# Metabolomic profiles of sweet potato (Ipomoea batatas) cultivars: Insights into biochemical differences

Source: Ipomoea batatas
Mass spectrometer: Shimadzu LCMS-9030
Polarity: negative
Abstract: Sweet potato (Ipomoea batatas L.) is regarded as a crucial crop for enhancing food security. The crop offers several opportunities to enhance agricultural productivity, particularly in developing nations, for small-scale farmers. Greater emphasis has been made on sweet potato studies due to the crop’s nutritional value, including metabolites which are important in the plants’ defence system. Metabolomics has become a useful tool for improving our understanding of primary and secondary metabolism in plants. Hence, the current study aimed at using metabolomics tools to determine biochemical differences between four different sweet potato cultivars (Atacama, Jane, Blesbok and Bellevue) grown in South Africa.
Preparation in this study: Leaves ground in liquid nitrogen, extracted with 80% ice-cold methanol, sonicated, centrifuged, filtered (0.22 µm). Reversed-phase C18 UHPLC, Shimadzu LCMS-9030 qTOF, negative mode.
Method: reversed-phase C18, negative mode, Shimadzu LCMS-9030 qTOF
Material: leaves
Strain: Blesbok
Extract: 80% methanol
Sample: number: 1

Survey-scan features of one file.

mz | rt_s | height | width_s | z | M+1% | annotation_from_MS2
303.091 | 222 | 2.2e4 | 5 | 1 | 16 |
998.216 | 222 | 3.9e3 | 11 | - | - |
625.142 | 223 | 5.1e4 | 4 | 1 | 32 |
820.190 | 223 | 6.6e4 | 4 | 1 | 41 |
385.114 | 223 | 8.2e3 | 4 | 1 | 18 |
842.172 | 223 | 4.7e3 | 4 | - | - |
409.591 | 223 | 6.3e3 | 4 | 2 | 52 |
431.193 | 223 | 5.3e3 | 4 | - | - |
469.082 | 223 | 4.2e3 | 4 | 1 | 30 |
595.077 | 224 | 1.7e4 | 5 | 1 | 30 | C25H23O15S-
337.093 | 224 | 1.2e4 | 4 | 1 | 20 |
514.113 | 225 | 6.3e3 | 3 | 2 | 62 |
485.131 | 225 | 6.1e3 | 3 | 1 | 23 |
395.193 | 225 | 8.6e3 | 3 | 1 | 22 |
433.114 | 225 | 8.4e3 | 4 | - | - | C21H21O10-
429.141 | 225 | 7.5e3 | 3 | - | - |
547.144 | 225 | 6.4e3 | 5 | - | - |
661.161 | 225 | 4.0e3 | 2 | 1 | 39 |
515.623 | 225 | 1.4e4 | 3 | - | - |
498.120 | 225 | 5.8e3 | 3 | - | - |
693.148 | 226 | 2.8e4 | 9 | 1 | 36 | C34H29O16-
819.219 | 226 | 1.2e4 | 2 | - | - |
537.102 | 226 | 7.0e3 | 2 | 1 | 27 | C25H22NaO12-
516.635 | 226 | 4.3e3 | 4 | - | - |
516.262 | 227 | 4.0e3 | 13 | - | - |
305.107 | 227 | 9.2e3 | 6 | 1 | 16 |
515.121 | 227 | 5.8e5 | 15 | 1 | 41 | C25H23O12-
821.235 | 227 | 4.0e4 | 5 | 1 | 45 |
515.355 | 227 | 4.2e3 | 4 | 2 | 68 |
516.287 | 227 | 4.2e3 | 15 | - | - |
515.763 | 228 | 4.5e3 | 11 | - | - |
354.092 | 228 | 8.8e3 | 8 | - | - |
353.011 | 229 | 6.8e3 | 4 | - | - |
515.002 | 230 | 3.8e3 | 3 | - | - |
627.050 | 230 | 1.3e4 | 7 | 1 | 31 |
353.088 | 230 | 4.4e4 | 8 | - | - |
805.204 | 230 | 3.1e4 | 4 | 1 | 43 |
557.062 | 230 | 4.8e3 | 5 | 1 | 28 |
897.121 | 231 | 1.4e5 | 5 | 1 | 45 |
191.056 | 231 | 7.0e3 | 7 | - | - |
301.036 | 231 | 1.2e4 | 5 | 1 | 19 |
493.100 | 231 | 4.5e3 | 5 | 1 | 29 |
467.160 | 231 | 5.0e3 | 5 | 1 | 23 |
380.993 | 231 | 4.9e4 | 5 | 1 | 17 |
515.652 | 231 | 4.9e3 | 9 | - | - |
845.090 | 232 | 5.4e3 | 3 | 1 | 38 |
353.008 | 232 | 8.1e3 | 3 | 1 | 13 |
613.094 | 233 | 1.1e4 | 12 | 1 | 31 |
979.217 | 233 | 9.1e3 | 4 | 1 | 54 |
515.811 | 233 | 4.1e3 | 5 | - | - |
464.093 | 233 | 9.9e3 | 6 | - | - |
515.324 | 233 | 4.7e3 | 8 | - | - |
515.415 | 234 | 4.5e3 | 10 | - | - |
989.239 | 234 | 3.9e3 | 4 | 1 | 58 |
463.089 | 234 | 4.1e4 | 6 | - | - |
515.241 | 234 | 1.0e4 | 10 | - | - |
353.013 | 234 | 8.1e3 | 7 | 1 | 20 |
473.110 | 235 | 6.2e3 | 10 | - | - |
505.100 | 235 | 6.1e3 | 5 | 1 | 31 | Quercetin-3-O-glucosyl-6''-acetate, C23H22O13 [M-H]-
921.215 | 235 | 9.2e3 | 4 | 1 | 46 |
695.163 | 235 | 1.7e4 | 7 | 1 | 37 | C34H31O16-
881.126 | 236 | 2.7e4 | 4 | 1 | 46 |
537.103 | 236 | 8.4e3 | 15 | - | - | C25H22NaO12-
405.087 | 236 | 1.5e4 | 4 | - | - | C16H21O10S-
304.980 | 237 | 6.5e3 | 5 | 1 | 15 |
371.135 | 237 | 4.7e3 | 5 | 1 | 26 |
529.136 | 237 | 1.2e4 | 7 | 1 | 29 |
364.998 | 237 | 3.0e4 | 4 | 1 | 20 | C15H9O9S-
967.200 | 237 | 1.1e4 | 4 | 1 | 49 |
429.144 | 237 | 4.2e3 | 5 | - | - |
475.219 | 237 | 4.0e3 | 8 | 1 | 29 |
549.199 | 238 | 1.7e4 | 6 | 1 | 35 | C27H33O12-
441.144 | 238 | 8.0e3 | 4 | 1 | 23 | C17H29O11S-
161.024 | 238 | 5.8e3 | 5 | 1 | 13 |
725.210 | 238 | 4.8e3 | 4 | 1 | 39 |
691.168 | 238 | 3.8e3 | 4 | 1 | 49 |
721.179 | 238 | 6.1e3 | 4 | - | - |
451.071 | 238 | 2.3e4 | 4 | 1 | 25 |
447.094 | 238 | 2.0e4 | 5 | 1 | 26 | Kaempferol-3-O-glucoside, C21H20O11 [M-H]-
193.051 | 238 | 2.4e5 | 7 | 1 | 18 |
672.124 | 238 | 6.7e3 | 6 | - | - |
133.029 | 238 | 5.4e3 | 6 | - | - |
387.109 | 238 | 6.5e3 | 4 | 1 | 23 |
477.105 | 239 | 5.7e3 | 5 | - | - | Isorhamnetin-3-O-glucoside, C22H22O12 [M-H]-
335.035 | 239 | 9.0e3 | 5 | 1 | 23 |
671.120 | 239 | 1.8e4 | 6 | - | - |
263.096 | 239 | 4.1e3 | 4 | - | - |
499.125 | 239 | 8.7e3 | 8 | 1 | 30 | C25H23O11-
265.075 | 239 | 6.7e3 | 4 | 1 | 16 |
395.008 | 240 | 7.7e3 | 5 | 1 | 19 | C16H11O10S-
707.164 | 240 | 6.4e3 | 11 | 1 | 39 | C35H31O16-
505.264 | 240 | 6.8e3 | 8 | 1 | 33 |
677.153 | 240 | 4.6e4 | 5 | - | - | 3,4,5-tricaffeoylquinic acid, C34H30O15 [M-H]-
547.234 | 241 | 3.9e3 | 7 | 1 | 43 |
678.156 | 241 | 1.7e4 | 5 | 1 | 31 |
557.062 | 241 | 5.0e3 | 5 | - | - |
611.179 | 241 | 4.2e3 | 6 | - | - |
709.178 | 242 | 4.7e3 | 15 | - | - |
483.150 | 242 | 3.9e3 | 6 | 1 | 34 |
833.199 | 242 | 1.4e4 | 4 | 1 | 48 |
317.070 | 243 | 2.0e4 | 4 | 1 | 19 |
461.240 | 243 | 7.0e3 | 7 | 1 | 28 |
521.261 | 243 | 5.7e3 | 5 | - | - |
473.146 | 244 | 1.1e4 | 5 | 1 | 32 | C24H25O10-
511.220 | 244 | 7.5e3 | 5 | 1 | 31 | C25H35O11-
549.237 | 244 | 5.5e3 | 5 | - | - |
635.236 | 244 | 5.3e3 | 6 | - | - |
287.096 | 244 | 4.6e3 | 6 | 1 | 19 |
419.193 | 244 | 3.9e3 | 15 | - | - |
803.225 | 244 | 3.8e3 | 4 | 1 | 41 |
503.251 | 244 | 4.0e4 | 4 | 1 | 29 |
429.176 | 245 | 3.9e3 | 9 | - | - |
783.219 | 245 | 1.5e4 | 4 | 1 | 44 |
479.251 | 246 | 4.4e3 | 7 | 1 | 24 |
515.257 | 246 | 5.3e3 | 2 | - | - |
445.151 | 246 | 8.2e3 | 5 | 1 | 28 |
519.189 | 246 | 4.0e3 | 5 | 1 | 30 |
267.091 | 246 | 6.0e4 | 4 | 1 | 12 |
805.240 | 247 | 1.9e4 | 4 | 1 | 45 |
799.252 | 247 | 5.1e3 | 4 | 1 | 46 |
532.155 | 247 | 1.9e4 | 5 | 1 | 29 |
604.180 | 247 | 4.6e3 | 5 | 1 | 43 |
289.112 | 248 | 6.8e4 | 5 | 1 | 16 |
822.275 | 248 | 6.3e3 | 4 | 1 | 51 |
765.209 | 248 | 5.2e3 | 5 | 1 | 47 |
531.152 | 248 | 6.1e4 | 5 | - | - | C26H27O12-
911.137 | 248 | 1.5e4 | 4 | 1 | 46 |
603.177 | 248 | 1.4e4 | 5 | - | - |
314.983 | 248 | 4.6e3 | 1 | - | - |
821.271 | 248 | 1.3e4 | 4 | - | - |
395.009 | 248 | 1.6e5 | 5 | 1 | 19 | C16H11O10S-
487.162 | 248 | 3.0e4 | 5 | 1 | 29 |
927.168 | 248 | 1.1e4 | 3 | 1 | 47 |
315.051 | 249 | 1.6e4 | 5 | - | - |
497.167 | 249 | 1.2e4 | 5 | 1 | 27 | C23H29O12-
314.977 | 249 | 3.9e3 | 4 | - | - |
453.178 | 250 | 6.1e3 | 6 | 1 | 31 |
945.598 | 250 | 5.9e3 | 4 | 1 | 64 |
967.618 | 251 | 1.1e4 | 4 | 1 | 54 |
603.210 | 251 | 5.2e3 | 8 | 1 | 44 |
677.499 | 251 | 5.4e3 | 4 | 1 | 49 |
557.192 | 251 | 3.8e3 | 5 | 1 | 38 |
723.504 | 252 | 1.1e5 | 5 | 1 | 43 |
463.255 | 252 | 4.4e3 | 14 | - | - |
509.167 | 252 | 9.0e3 | 5 | 1 | 28 | C24H29O12-
713.476 | 252 | 3.8e4 | 5 | 1 | 45 |
465.178 | 252 | 4.6e3 | 5 | 1 | 34 |
663.267 | 253 | 1.5e4 | 6 | 1 | 39 | C33H43O14-
311.117 | 253 | 7.9e3 | 5 | 1 | 18 |
505.266 | 254 | 1.1e4 | 11 | 1 | 32 |
665.281 | 254 | 4.0e3 | 11 | - | - |
619.278 | 254 | 6.7e3 | 6 | - | - | C32H43O12-
436.144 | 255 | 6.5e3 | 5 | - | - |
619.241 | 255 | 4.2e3 | 9 | 1 | 32 |
573.163 | 256 | 6.4e3 | 5 | 1 | 37 | C28H29O13-
379.014 | 256 | 8.1e4 | 5 | 1 | 19 | C16H11O9S-
753.247 | 258 | 1.3e4 | 5 | - | - |
754.250 | 258 | 5.7e3 | 5 | - | - |
349.050 | 260 | 8.2e3 | 5 | 1 | 20 |
409.024 | 260 | 6.5e3 | 6 | 1 | 23 | C17H13O10S-
942.646 | 260 | 5.6e3 | 6 | - | - |
949.673 | 260 | 3.6e4 | 5 | 1 | 59 |
939.645 | 260 | 2.4e4 | 6 | 1 | 57 |
579.210 | 260 | 9.6e3 | 19 | - | - | C28H35O13-
317.143 | 260 | 3.8e3 | 5 | 1 | 25 |
535.220 | 260 | 1.9e4 | 5 | 1 | 31 |
709.345 | 260 | 4.1e3 | 7 | 1 | 42 |
511.183 | 260 | 3.9e3 | 5 | - | - | C24H31O12-
375.203 | 260 | 6.3e3 | 4 | 1 | 27 |
493.227 | 261 | 6.8e3 | 6 | 1 | 32 | C22H37O12-
759.290 | 262 | 1.2e4 | 5 | 1 | 46 |
434.219 | 263 | 4.8e4 | 5 | 1 | 28 |
715.300 | 263 | 7.1e3 | 5 | - | - |
399.180 | 263 | 7.1e3 | 7 | 1 | 24 |
369.169 | 264 | 9.8e3 | 7 | - | - |
395.139 | 264 | 5.3e3 | 5 | 1 | 21 |
445.245 | 264 | 5.8e3 | 13 | 1 | 31 |
665.283 | 264 | 6.8e3 | 8 | - | - | C33H45O14-
414.160 | 265 | 1.4e4 | 6 | 1 | 30 |
549.235 | 266 | 3.9e3 | 6 | 1 | 36 |
436.144 | 267 | 3.9e3 | 6 | 1 | 42 |
492.297 | 268 | 6.7e3 | 5 | 1 | 38 |
475.219 | 268 | 6.2e3 | 5 | 1 | 29 |
487.256 | 269 | 2.0e4 | 11 | 1 | 29 |
390.193 | 270 | 4.4e3 | 5 | 1 | 28 |
403.198 | 270 | 1.9e4 | 6 | 1 | 23 |
713.362 | 271 | 5.9e3 | 6 | 1 | 42 |
361.187 | 272 | 6.2e3 | 6 | - | - |
485.240 | 272 | 5.7e3 | 7 | 1 | 33 |
327.218 | 272 | 1.6e4 | 6 | 1 | 20 |
295.122 | 273 | 1.2e4 | 5 | 1 | 14 |
414.193 | 274 | 5.0e3 | 6 | 1 | 32 |
225.072 | 275 | 4.6e3 | 6 | - | - |
647.272 | 277 | 1.3e4 | 10 | - | - |
603.282 | 277 | 5.0e3 | 10 | - | - |
561.272 | 277 | 3.9e3 | 9 | - | - | C30H41O10-
648.276 | 278 | 5.2e3 | 9 | 1 | 34 |
635.236 | 279 | 1.2e4 | 5 | 1 | 35 |
213.150 | 279 | 7.9e4 | 5 | 1 | 13 |
713.362 | 279 | 1.0e4 | 7 | 1 | 37 |
591.246 | 279 | 4.6e3 | 5 | 1 | 41 |
281.137 | 279 | 4.3e3 | 6 | - | - |
645.257 | 282 | 3.9e3 | 9 | 1 | 41 |
549.235 | 282 | 5.1e3 | 5 | - | - |
757.388 | 283 | 5.8e3 | 5 | - | - |
563.215 | 283 | 5.0e4 | 6 | 1 | 34 |
519.225 | 284 | 2.5e4 | 7 | 1 | 30 |
479.207 | 285 | 4.4e3 | 9 | 1 | 23 |
207.139 | 286 | 6.1e3 | 5 | 1 | 22 |
477.214 | 288 | 1.5e4 | 7 | 1 | 30 |
871.421 | 289 | 3.9e3 | 7 | 1 | 50 |
489.271 | 290 | 1.3e4 | 5 | - | - |
581.285 | 290 | 1.2e4 | 6 | - | - |
582.290 | 291 | 4.4e3 | 6 | - | - |
537.262 | 292 | 5.7e3 | 6 | 1 | 29 |
293.176 | 293 | 1.7e4 | 6 | 1 | 21 | C17H25O4-
321.138 | 294 | 3.8e3 | 6 | - | - |
239.088 | 297 | 5.6e3 | 7 | 1 | 17 |
487.256 | 299 | 2.0e4 | 6 | 1 | 30 |
649.288 | 300 | 7.2e3 | 6 | - | - | C33H45O13-
605.298 | 301 | 4.1e3 | 6 | 1 | 38 |
563.278 | 308 | 5.9e3 | 6 | 1 | 35 |
697.367 | 312 | 2.2e4 | 6 | - | - |
698.370 | 313 | 8.4e3 | 6 | 1 | 27 |
521.276 | 314 | 6.9e3 | 7 | 1 | 32 |
593.132 | 314 | 3.8e3 | 5 | 1 | 41 |
493.222 | 316 | 2.1e4 | 9 | - | - |
494.225 | 316 | 5.5e3 | 8 | 1 | 24 |
741.393 | 316 | 4.3e3 | 5 | 1 | 40 |
593.265 | 321 | 4.3e3 | 10 | 1 | 33 |
471.261 | 322 | 5.9e3 | 6 | 1 | 30 |
575.308 | 324 | 5.2e3 | 12 | 1 | 37 |
286.239 | 324 | 5.1e3 | 5 | - | - |
309.208 | 326 | 9.6e3 | 6 | 1 | 23 |
447.240 | 328 | 1.5e4 | 6 | 1 | 26 |
449.255 | 329 | 9.0e3 | 6 | 1 | 30 | C25H37O7-
471.261 | 333 | 9.2e3 | 6 | - | - |
631.278 | 344 | 3.9e3 | 6 | 1 | 41 |
431.244 | 346 | 7.1e3 | 6 | - | - | C25H35O6-
294.216 | 360 | 7.1e3 | 6 | 1 | 16 |
361.200 | 361 | 4.1e3 | 5 | - | - |
293.212 | 361 | 3.7e4 | 6 | - | - |
493.282 | 363 | 1.1e4 | 6 | 1 | 32 |
461.255 | 363 | 1.1e4 | 6 | - | - |
719.351 | 363 | 7.0e3 | 7 | 1 | 46 |
463.270 | 365 | 8.8e3 | 6 | 1 | 31 |
719.223 | 366 | 3.8e3 | 6 | - | - |
557.298 | 371 | 1.3e4 | 3 | 1 | 35 |
721.552 | 371 | 6.2e3 | 1 | - | - |
712.342 | 373 | 3.3e4 | 16 | - | - |
738.357 | 373 | 8.8e3 | 14 | - | - |
722.126 | 373 | 5.0e3 | 6 | - | - |
725.378 | 373 | 4.5e3 | 15 | - | - |
723.485 | 373 | 4.2e3 | 1 | 1 | 61 |
713.337 | 373 | 3.7e4 | 15 | - | - |
721.574 | 373 | 8.3e3 | 14 | - | - |
415.146 | 373 | 4.6e3 | 14 | - | - |
721.932 | 373 | 4.4e3 | 6 | 3 | 118 |
722.685 | 373 | 4.0e3 | 6 | - | - |
722.241 | 373 | 4.7e3 | 4 | - | - |
722.304 | 373 | 4.1e3 | 6 | - | - |
675.361 | 374 | 1.3e5 | 15 | 1 | 37 |
739.361 | 374 | 3.9e3 | 7 | - | - |
721.367 | 374 | 5.6e5 | 16 | 1 | 59 |
711.338 | 374 | 8.8e4 | 16 | - | - |
723.193 | 374 | 5.0e3 | 7 | 3 | 109 |
723.289 | 374 | 4.9e3 | 4 | - | - |
721.997 | 374 | 4.5e3 | 6 | 2 | 77 |
722.094 | 374 | 4.5e3 | 6 | 2 | 116 |
722.623 | 374 | 3.9e3 | 7 | - | - |
397.136 | 374 | 1.1e4 | 14 | - | - |
722.556 | 374 | 8.6e3 | 6 | 2 | 43 |
721.607 | 374 | 5.1e3 | 7 | - | - |
715.342 | 374 | 4.3e3 | 15 | - | - |
723.158 | 374 | 6.5e3 | 6 | - | - |
721.716 | 375 | 4.4e3 | 2 | 1 | 70 |
714.340 | 375 | 1.3e4 | 16 | - | - |
771.359 | 375 | 1.2e4 | 15 | - | - |
723.226 | 375 | 6.0e3 | 5 | - | - |
722.030 | 375 | 5.8e3 | 5 | - | - |
723.513 | 375 | 5.0e3 | 2 | - | - |
722.153 | 375 | 4.8e3 | 6 | - | - |
773.338 | 376 | 1.4e4 | 17 | - | - |
774.341 | 377 | 5.7e3 | 17 | - | - |
779.326 | 378 | 3.8e3 | 17 | - | - |
697.367 | 378 | 3.8e3 | 4 | 1 | 39 |
557.298 | 379 | 9.0e3 | 3 | 1 | 34 |
795.302 | 380 | 6.4e3 | 16 | - | - |
791.360 | 380 | 3.8e3 | 16 | - | - |
711.496 | 380 | 4.1e3 | 1 | - | - |
808.316 | 380 | 4.6e4 | 15 | 1 | 36 |
723.255 | 381 | 6.0e3 | 1 | 1 | 28 |
721.899 | 381 | 3.9e3 | 6 | - | - |
677.368 | 381 | 1.2e4 | 15 | 1 | 24 |
790.358 | 381 | 1.2e4 | 17 | - | - |
772.362 | 381 | 5.2e3 | 15 | - | - |
722.182 | 381 | 5.0e3 | 5 | - | - |
722.126 | 381 | 5.0e3 | 6 | - | - |
757.343 | 381 | 4.0e3 | 16 | - | - |
721.967 | 381 | 4.5e3 | 7 | - | - |
722.065 | 381 | 4.6e3 | 5 | - | - |
722.213 | 381 | 4.3e3 | 6 | - | - |
721.478 | 382 | 1.7e4 | 6 | - | - |
805.320 | 382 | 6.2e3 | 16 | - | - |
722.030 | 382 | 5.3e3 | 5 | - | - |
723.525 | 382 | 5.1e3 | 3 | - | - |
722.654 | 382 | 4.2e3 | 6 | - | - |
789.354 | 382 | 3.1e4 | 16 | - | - |
775.287 | 382 | 7.1e3 | 16 | - | - |
807.313 | 382 | 8.7e4 | 16 | - | - |
794.300 | 382 | 1.6e4 | 17 | - | - |
723.102 | 382 | 5.3e3 | 14 | 1 | 43 |
810.319 | 382 | 4.5e3 | 16 | 1 | 35 |
721.645 | 382 | 4.0e3 | 6 | - | - |
723.002 | 382 | 3.9e3 | 7 | - | - |
675.519 | 382 | 5.4e3 | 2 | 1 | 39 |
443.141 | 383 | 4.2e3 | 6 | - | - |
723.225 | 383 | 4.2e3 | 6 | - | - |
793.297 | 384 | 3.1e4 | 17 | - | - |
807.479 | 384 | 3.9e3 | 3 | - | - |
528.291 | 385 | 1.0e4 | 6 | - | - |
575.254 | 385 | 1.0e4 | 12 | 1 | 31 |
723.135 | 386 | 3.9e3 | 8 | - | - |
733.238 | 386 | 1.1e4 | 6 | - | - |
819.185 | 386 | 8.6e3 | 4 | 1 | 59 |
527.287 | 387 | 3.3e4 | 7 | - | - | C27H43O10-
734.241 | 387 | 6.6e3 | 6 | - | - |
347.172 | 387 | 1.2e4 | 3 | 1 | 30 |
722.528 | 387 | 6.9e3 | 3 | - | - |
697.367 | 387 | 4.4e3 | 6 | 1 | 42 |
311.202 | 387 | 1.1e4 | 5 | 1 | 25 | C21H27O2-
721.527 | 388 | 5.0e3 | 2 | - | - |
559.983 | 389 | 4.9e3 | 6 | - | - |
265.148 | 389 | 8.9e3 | 8 | - | - |
559.929 | 389 | 4.8e3 | 6 | - | - |
559.653 | 390 | 5.4e3 | 2 | - | - |
559.952 | 390 | 5.1e3 | 4 | - | - |
560.005 | 390 | 4.8e3 | 5 | - | - |
559.693 | 390 | 4.8e3 | 5 | 3 | 102 |
560.248 | 390 | 4.2e3 | 5 | - | - |
559.526 | 390 | 5.9e3 | 4 | - | - |
559.658 | 390 | 5.6e3 | 5 | 2 | 77 |
560.195 | 390 | 4.7e3 | 5 | 3 | 80 |
560.058 | 390 | 4.2e3 | 6 | - | - |
549.285 | 390 | 1.2e5 | 12 | 1 | 31 |
559.899 | 390 | 4.5e3 | 3 | - | - |
560.112 | 390 | 4.4e3 | 5 | - | - |
560.278 | 390 | 4.3e3 | 5 | 2 | 65 |
559.314 | 390 | 5.9e5 | 14 | 1 | 52 |
609.306 | 390 | 1.4e4 | 7 | - | - |
559.811 | 390 | 4.9e3 | 6 | 3 | 67 |
560.922 | 390 | 4.2e3 | 7 | 1 | 45 |
560.841 | 390 | 3.9e3 | 13 | - | - |
560.951 | 391 | 4.0e3 | 6 | - | - |
560.085 | 391 | 4.2e3 | 12 | - | - |
552.286 | 391 | 1.5e4 | 12 | - | - |
559.876 | 391 | 4.4e3 | 4 | - | - |
687.233 | 392 | 1.4e4 | 6 | 1 | 54 |
561.035 | 393 | 5.2e3 | 5 | - | - |
559.844 | 393 | 4.3e3 | 7 | - | - |
737.224 | 393 | 4.0e3 | 6 | - | - |
474.264 | 393 | 4.0e4 | 6 | 1 | 28 | LPE 18:3, C23H42NO7P [M-H]-
714.355 | 393 | 5.0e3 | 6 | - | - |
559.585 | 393 | 4.2e3 | 2 | - | - |
677.376 | 393 | 1.1e4 | 6 | 1 | 39 |
809.328 | 394 | 5.9e3 | 5 | 1 | 55 |
723.382 | 394 | 7.2e4 | 6 | 1 | 39 |
562.318 | 394 | 4.3e4 | 10 | 1 | 28 |
715.352 | 394 | 4.9e3 | 6 | - | - |
773.179 | 394 | 4.7e3 | 5 | - | - |
795.312 | 394 | 4.4e3 | 5 | - | - |
791.370 | 394 | 4.0e3 | 7 | 1 | 38 |
518.253 | 395 | 2.4e4 | 7 | 1 | 29 | C24H41NO9P-
527.287 | 395 | 2.3e4 | 6 | 1 | 33 | C27H43O10-
612.289 | 396 | 3.8e3 | 13 | - | - |
549.423 | 397 | 5.2e3 | 1 | - | - |
559.782 | 397 | 4.1e3 | 5 | - | - |
513.308 | 397 | 3.9e4 | 6 | 1 | 31 |
559.877 | 397 | 4.5e3 | 4 | - | - |
561.450 | 398 | 4.6e3 | 6 | - | - |
560.112 | 398 | 4.4e3 | 5 | - | - |
559.899 | 398 | 4.4e3 | 2 | - | - |
559.411 | 398 | 2.1e4 | 4 | - | - |
613.233 | 398 | 1.9e4 | 7 | 1 | 41 |
559.439 | 398 | 1.2e4 | 5 | - | - |
576.304 | 398 | 7.4e3 | 6 | - | - |
116.928 | 398 | 7.3e3 | 16 | - | - |
559.657 | 398 | 4.9e3 | 4 | - | - |
559.952 | 398 | 4.8e3 | 4 | - | - |
130.944 | 398 | 4.7e3 | 13 | - | - |
560.278 | 398 | 4.4e3 | 4 | - | - |
277.217 | 398 | 1.4e4 | 6 | - | - |
611.285 | 398 | 1.3e4 | 13 | - | - |
610.309 | 398 | 4.8e3 | 5 | - | - |
502.295 | 398 | 1.6e4 | 4 | 1 | 29 | C25H45NO7P-
631.244 | 399 | 4.7e3 | 6 | 1 | 42 |
560.032 | 399 | 5.6e3 | 5 | - | - |
645.258 | 400 | 2.6e4 | 18 | 1 | 35 |
560.450 | 401 | 5.4e3 | 14 | - | - |
297.153 | 402 | 4.6e3 | 9 | 1 | 24 |
